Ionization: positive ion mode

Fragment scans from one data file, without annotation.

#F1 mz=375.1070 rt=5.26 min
72.9549/21 151.0397/22 161.0594/100 217.0486/34 228.0781/27 277.9850/21 343.1799/22

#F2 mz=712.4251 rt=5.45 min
64.9472/34 69.0335/35 73.0284/58 95.0856/76 107.0858/44 119.0857/80 131.0861/48 218.1033/54 218.1245/100

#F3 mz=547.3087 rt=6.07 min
196.0598/2 234.0757/100 235.0792/5 236.0819/4 237.0838/1 262.0713/2 280.0806/3

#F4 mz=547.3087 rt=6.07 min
56.0499/1 81.0702/1 151.0391/4 153.0543/1 179.0337/13 188.0704/4 191.0576/7 196.0607/2 206.0806/9 208.0610/1 215.1714/8 219.0525/18 234.0758/100 235.0788/5 236.0807/2 237.0833/2 378.6527/1

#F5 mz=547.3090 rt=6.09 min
71.0848/2 204.8371/2 209.9516/2 215.0550/7 215.0838/7 234.0757/100 235.0791/2 262.0706/20 280.0807/22 297.1152/14 304.2446/2 314.7157/2 364.7121/2 405.4604/2

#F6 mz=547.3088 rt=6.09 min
58.9702/1 175.8806/1 220.1209/2 234.0759/100 235.0794/4 236.0801/6 262.0715/2

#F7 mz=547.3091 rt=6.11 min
215.0602/22 215.0850/12 234.0759/100 262.0702/21 277.2551/5 280.0803/24 297.1180/8 304.2553/5 312.0165/4 345.3688/5 374.0652/4
